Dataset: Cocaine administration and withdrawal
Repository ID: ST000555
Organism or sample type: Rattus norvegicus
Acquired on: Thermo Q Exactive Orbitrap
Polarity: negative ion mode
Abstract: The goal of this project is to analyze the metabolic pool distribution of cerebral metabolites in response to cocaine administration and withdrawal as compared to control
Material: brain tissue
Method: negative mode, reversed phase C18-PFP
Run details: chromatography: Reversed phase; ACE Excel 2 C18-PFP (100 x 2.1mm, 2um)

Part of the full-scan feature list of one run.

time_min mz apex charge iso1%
5.66 845.1 2.1e4 - -
5.66 290.2 2.0e4 - -
5.66 455.5 1.7e4 - -
5.66 916.7 1.5e4 - -
5.66 398.6 1.4e4 - -
5.66 881.3 1.2e4 - -
5.66 674.7 1.1e4 1 57
5.66 782.6 1.1e4 - -
5.66 668.9 1.1e4 - -
5.66 731.6 1.1e4 - -
5.66 678.5 9.3e3 - -
5.66 566.5 8.6e3 - -
5.66 514.7 7.6e3 - -
5.66 867.2 6.1e3 - -
5.67 289.2 4.0e4 - -
5.67 630.7 2.2e4 - -
5.67 904.7 1.8e4 - -
5.67 271.2 1.6e4 - -
5.67 341.1 1.5e4 - -
5.67 762.6 1.1e4 - -
5.67 819.6 1.1e4 - -
5.67 596.5 9.2e3 - -
5.67 868.5 9.2e3 - -
5.67 795.7 8.2e3 - -
5.67 952.6 7.4e3 - -
5.67 906.9 6.9e3 - -
5.67 504.9 6.6e3 - -
5.67 422.9 6.4e3 - -
5.67 545.5 6.2e3 - -
5.67 371.3 5.9e3 - -
5.68 407.2 3.1e4 - -
5.68 627.4 1.8e4 - -
5.68 968.0 1.6e4 - -
5.68 183.1 1.5e4 - -
5.68 869.1 1.1e4 - -
5.68 827.6 9.2e3 - -
5.68 137.1 7.3e3 - -
5.68 705.0 7.2e3 - -
5.68 993.1 7.2e3 - -
5.68 179.1 6.5e3 - -
5.68 538.3 3.6e4 1 30
5.68 575.8 2.2e4 - -
5.68 661.9 2.0e4 - -
5.68 945.0 1.9e4 - -
5.68 965.9 1.7e4 - -
5.68 535.4 1.7e4 - -
5.68 519.5 1.7e4 1 24
5.68 638.4 1.5e4 - -
5.68 728.5 1.5e4 - -
5.68 521.6 1.1e4 - -
5.68 943.5 1.1e4 - -
5.68 763.1 8.3e3 - -
5.68 961.0 7.7e3 - -
5.68 995.6 7.5e3 - -
5.69 536.1 2.9e4 - -
5.69 945.5 2.7e4 1 77
5.69 343.1 2.5e4 - -
5.69 605.1 1.9e4 - -
5.69 856.4 1.9e4 - -
5.69 199.1 1.8e4 - -
5.69 972.2 9.9e3 - -
5.69 575.3 9.6e3 - -
5.69 510.5 7.5e3 - -
5.69 588.6 6.1e3 - -
5.69 327.3 3.8e4 - -
5.69 684.7 1.5e4 1 59
5.69 293.2 1.2e4 - -
5.69 920.4 8.7e3 - -
5.69 967.5 7.1e3 - -
5.69 977.2 7.0e3 - -
5.69 531.6 5.7e3 - -
5.70 850.3 2.1e4 1 29
5.70 522.5 1.0e4 - -
5.70 675.3 9.1e3 - -
5.70 925.5 8.5e3 1 74
5.70 565.3 7.3e3 - -
5.70 922.9 7.1e3 - -
5.70 426.3 6.6e3 - -
5.70 651.8 5.8e3 - -
5.70 702.9 5.5e3 - -
5.71 915.1 2.5e4 - -
5.71 846.1 2.4e4 - -
5.71 822.0 2.3e4 - -
5.71 724.6 2.0e4 - -
5.71 958.7 1.5e4 - -
5.71 638.9 1.5e4 - -
5.71 328.6 1.4e4 - -
5.71 929.4 1.4e4 - -
5.71 690.2 1.2e4 - -
5.71 912.2 1.1e4 - -
5.71 358.4 8.0e3 - -
5.71 433.4 7.6e3 - -
5.71 492.4 7.1e3 - -
5.71 920.8 5.5e3 - -
5.71 758.6 5.1e3 - -
5.72 899.6 4.6e4 - -
5.72 251.3 3.5e4 1 13
5.72 245.2 3.3e4 1 28
5.72 642.3 3.0e4 - -
5.72 877.2 2.4e4 - -
5.72 894.2 1.7e4 - -
5.72 880.8 1.6e4 - -
5.72 542.1 1.3e4 - -
5.72 368.6 1.2e4 - -
5.72 932.2 1.1e4 - -
5.72 944.1 1.0e4 - -
5.72 716.6 7.8e3 - -
5.72 933.6 7.4e3 - -
5.72 939.9 7.3e3 - -
5.72 757.8 6.5e3 - -
5.72 141.1 5.3e3 - -
5.72 336.5 3.6e4 - -
5.72 921.7 1.3e4 - -
5.72 801.7 1.1e4 - -
5.72 927.4 9.3e3 - -
5.72 892.2 8.9e3 - -
5.73 543.6 4.5e4 1 20
5.73 583.9 3.0e4 - -
5.73 343.1 2.1e4 - -
5.73 324.4 1.5e4 - -
5.73 546.4 9.5e3 - -
5.73 500.5 9.1e3 - -
5.73 385.4 8.2e3 - -
5.73 306.4 7.3e3 - -
5.73 383.5 7.1e3 - -
5.73 879.3 6.5e3 - -
5.73 745.7 6.4e3 - -
5.73 378.4 5.4e3 - -
5.74 960.0 2.1e4 - -
5.74 641.0 1.1e4 - -
5.74 172.4 8.9e3 - -
5.74 574.5 8.7e3 - -
5.74 986.9 8.7e3 - -
5.74 390.3 4.5e4 - -
5.74 575.9 2.5e4 - -
5.74 315.3 2.3e4 - -
5.74 544.1 1.9e4 - -
5.74 356.9 1.8e4 - -
5.74 419.2 1.7e4 - -
5.74 406.4 1.3e4 - -
5.74 937.9 1.1e4 - -
5.74 547.3 9.0e3 - -
5.74 656.6 8.9e3 - -
5.74 471.2 6.3e3 - -
5.75 347.4 4.0e4 - -
5.75 588.3 3.2e4 1 60
5.75 349.2 2.7e4 - -
5.75 731.1 2.6e4 1 55
5.75 574.1 2.2e4 - -
5.75 520.5 1.5e4 - -
5.75 687.9 1.4e4 - -
5.75 337.4 1.4e4 - -
5.75 673.9 1.2e4 - -
5.75 408.3 8.0e3 - -
5.75 381.2 7.4e3 - -
5.75 814.6 7.3e3 - -
5.75 616.3 6.4e3 - -
5.75 431.3 5.8e3 - -
5.75 570.8 5.4e3 - -
5.76 709.6 1.5e4 - -
5.76 584.9 1.4e4 - -
5.76 457.4 1.3e4 - -
5.76 578.3 1.3e4 - -
5.76 667.4 1.2e4 - -
5.76 762.7 1.0e4 - -
5.76 615.7 9.5e3 - -
5.76 946.7 8.9e3 - -
5.76 720.5 8.6e3 - -
5.76 629.8 8.6e3 - -
5.76 743.7 7.9e3 1 48
5.76 740.6 7.7e3 - -
5.76 757.6 6.9e3 - -
5.76 489.4 6.8e3 - -
5.76 155.1 5.3e3 - -
5.77 694.7 4.6e4 - -
5.77 717.5 4.4e4 1 69
5.77 693.5 3.8e4 - -
5.77 711.5 2.0e4 - -
5.77 836.3 1.8e4 - -
5.77 348.5 1.6e4 - -
5.77 668.7 1.6e4 - -
5.77 687.5 1.4e4 - -
5.77 956.2 1.2e4 - -
5.77 732.8 1.2e4 - -
5.77 917.8 8.0e3 - -
5.77 982.5 5.8e3 - -
5.77 466.3 3.1e4 1 25
5.77 395.2 2.4e4 - -
5.77 496.4 2.3e4 1 46
5.77 475.5 2.2e4 - -
5.77 942.2 1.6e4 - -
5.77 912.7 1.1e4 - -
5.77 841.6 1.1e4 - -
5.77 906.4 8.2e3 - -
5.77 705.5 7.0e3 - -
5.77 677.3 6.9e3 - -
5.78 550.2 2.4e4 1 26
5.78 707.7 1.7e4 - -
5.78 685.3 1.7e4 - -
5.78 882.2 1.6e4 - -
5.78 927.5 1.5e4 - -
5.78 577.6 8.9e3 - -
5.78 998.7 8.5e3 1 81
5.78 201.1 8.5e3 - -
5.78 151.1 6.4e3 - -
5.78 949.6 5.4e3 - -
5.79 392.2 4.0e4 - -
5.79 564.2 4.0e4 1 43
5.79 404.5 2.7e4 - -
5.79 638.2 2.4e4 - -
5.79 373.7 2.1e4 - -
5.79 491.4 1.6e4 - -
5.79 688.7 1.4e4 - -
5.79 415.3 1.4e4 - -
5.79 827.6 1.3e4 - -
5.79 372.5 1.3e4 - -
5.79 135.0 1.1e4 - -
5.79 411.3 1.1e4 - -
5.79 360.4 9.7e3 - -
5.79 987.8 8.7e3 - -
5.79 752.0 8.5e3 - -
5.79 326.3 8.2e3 - -
5.79 822.6 8.0e3 - -
5.79 492.4 4.7e4 - -
5.79 403.3 4.5e4 - -
5.79 846.6 3.9e4 - -
5.79 405.5 3.3e4 - -
5.79 433.3 2.9e4 - -
5.79 493.4 2.8e4 - -
5.79 601.8 2.8e4 - -
5.79 501.5 2.5e4 1 37
5.79 298.4 2.2e4 - -
5.79 724.7 2.0e4 - -
5.79 637.6 1.9e4 - -
5.79 271.3 1.9e4 - -
5.79 712.8 1.8e4 - -
5.79 421.2 1.8e4 1 43
5.79 636.7 1.6e4 - -
5.79 556.2 1.5e4 - -
5.79 896.9 1.5e4 - -
5.79 434.4 1.5e4 - -
5.79 729.6 1.4e4 - -
5.79 909.5 1.3e4 - -
5.79 691.3 1.3e4 - -
5.79 435.2 1.2e4 - -
5.79 700.6 1.2e4 - -
5.79 441.3 1.2e4 - -
5.79 969.9 1.2e4 - -
5.79 364.5 1.1e4 - -
5.79 243.3 1.1e4 - -
5.79 684.1 9.8e3 - -
5.79 295.4 9.5e3 - -
5.79 436.2 8.3e3 - -
5.79 785.7 8.2e3 - -
5.79 439.4 7.6e3 - -
5.79 505.4 7.3e3 - -
5.79 512.5 7.0e3 - -
5.79 537.1 5.8e3 - -
5.79 507.6 5.8e3 - -
5.79 587.5 5.2e3 - -
5.79 769.4 5.1e3 - -
5.80 239.2 3.3e4 - -
5.80 930.3 2.4e4 - -
5.80 878.1 2.0e4 - -
5.80 373.3 1.8e4 - -
5.80 199.2 1.8e4 - -
5.80 977.8 1.3e4 - -
5.80 686.8 1.3e4 - -
5.80 926.7 1.2e4 - -
5.80 928.0 1.1e4 - -
5.80 183.1 9.7e3 - -
5.80 337.6 8.4e3 - -
5.80 771.8 8.1e3 - -
5.80 708.6 8.0e3 - -
5.80 609.4 7.9e3 - -
5.80 535.6 7.2e3 - -
5.81 901.3 4.4e4 - -
5.81 903.4 2.5e4 1 52
5.81 728.7 1.9e4 - -
5.81 881.4 1.7e4 - -
5.81 979.9 1.7e4 - -
5.81 356.6 1.3e4 - -
5.81 307.4 1.1e4 - -
5.81 623.0 1.1e4 - -
5.81 387.2 1.0e4 - -
5.81 950.2 9.9e3 - -
5.81 606.6 8.5e3 - -
5.81 715.6 7.9e3 - -
5.81 990.5 7.6e3 - -
5.81 989.8 7.0e3 - -
5.81 965.6 2.0e4 - -
5.81 854.8 1.7e4 - -
5.81 930.7 1.6e4 1 75
5.81 945.1 1.6e4 - -
5.81 229.0 1.2e4 - -
5.81 883.5 1.1e4 - -
5.81 982.0 1.1e4 1 83
5.81 819.6 1.0e4 - -
5.81 233.2 9.8e3 - -
5.81 813.8 9.3e3 - -
5.81 477.7 8.5e3 - -
5.81 823.2 8.4e3 - -
5.81 744.5 8.1e3 - -
5.81 997.3 7.9e3 - -
5.81 968.9 7.9e3 - -
5.81 852.5 7.5e3 - -
5.81 800.6 7.4e3 - -
5.81 918.2 7.4e3 - -
5.81 678.6 6.7e3 - -
5.81 676.7 6.5e3 - -
5.81 758.5 5.8e3 - -
5.82 877.3 4.2e4 - -
5.82 909.0 1.8e4 1 81
5.82 361.4 1.5e4 - -
5.82 826.8 1.4e4 - -
5.82 821.5 1.3e4 - -
5.82 504.6 9.9e3 - -
5.82 929.6 9.3e3 - -
5.82 706.6 8.7e3 - -
5.83 630.1 4.5e4 - -
5.83 902.3 4.0e4 - -
5.83 893.2 4.0e4 - -
5.83 956.6 2.3e4 - -
5.83 568.4 1.5e4 - -
5.83 843.5 1.5e4 - -
5.83 940.8 1.4e4 - -
5.83 973.9 1.4e4 1 52
5.83 972.7 1.3e4 - -
5.83 684.6 1.2e4 - -
5.83 381.4 1.2e4 - -
5.83 816.4 8.8e3 - -
5.83 413.4 8.7e3 - -
5.83 461.5 7.8e3 - -
5.83 520.6 7.5e3 - -
5.83 904.0 1.8e4 - -
5.83 955.5 1.5e4 - -
5.83 984.0 1.4e4 - -
5.83 641.7 1.2e4 - -
5.83 797.0 1.0e4 - -
5.83 817.5 8.7e3 - -
5.83 795.8 8.3e3 - -
5.83 798.7 8.1e3 - -
5.83 837.5 7.6e3 1 73
5.83 988.7 7.0e3 - -
5.83 521.7 6.3e3 - -
5.83 614.4 6.2e3 - -
5.83 745.6 5.1e3 - -
5.84 91.0 3.2e4 - -
5.84 369.0 2.9e4 - -
5.84 892.3 2.8e4 - -
5.84 327.0 2.7e4 - -
5.84 227.2 2.5e4 - -
5.84 882.1 2.3e4 - -
5.84 632.0 2.1e4 - -
5.84 379.3 2.0e4 - -
5.84 300.7 1.3e4 - -
5.84 704.3 1.3e4 - -
5.84 443.4 1.2e4 - -
5.84 928.3 1.2e4 - -
5.84 985.6 1.2e4 - -
5.84 741.8 9.9e3 - -
5.84 747.6 9.8e3 - -
5.84 962.4 8.3e3 - -
5.84 730.9 6.0e3 - -
5.84 308.5 5.8e3 - -
5.85 393.4 3.9e4 - -
5.85 370.9 3.3e4 - -
5.85 569.7 2.8e4 - -
5.85 897.4 2.2e4 - -
5.85 410.5 1.9e4 - -
5.85 929.3 1.5e4 - -
5.85 322.7 1.0e4 - -
5.85 853.6 8.6e3 - -
5.85 762.6 8.1e3 - -
5.85 995.9 6.3e3 - -
5.85 801.7 6.3e3 - -
5.85 754.6 6.0e3 - -
5.85 653.0 5.4e3 - -
5.85 897.1 2.3e4 - -
5.85 942.9 2.1e4 - -
5.85 856.5 2.1e4 - -
5.85 855.7 1.8e4 - -
5.85 919.3 1.6e4 1 56
5.85 931.2 1.5e4 - -
5.85 339.4 1.1e4 - -
5.85 792.5 9.2e3 - -
5.85 265.3 8.6e3 - -
5.85 425.4 6.4e3 - -
5.86 905.3 2.8e4 1 31
5.86 936.2 2.1e4 - -
5.86 350.3 1.6e4 - -
5.86 946.4 1.5e4 - -
5.86 830.7 1.5e4 - -
5.86 879.4 1.4e4 - -
5.86 939.1 1.3e4 - -
5.86 732.7 1.3e4 - -
5.86 975.2 1.1e4 - -
5.86 969.9 9.4e3 - -
5.86 730.0 9.2e3 - -
5.86 918.5 7.6e3 - -
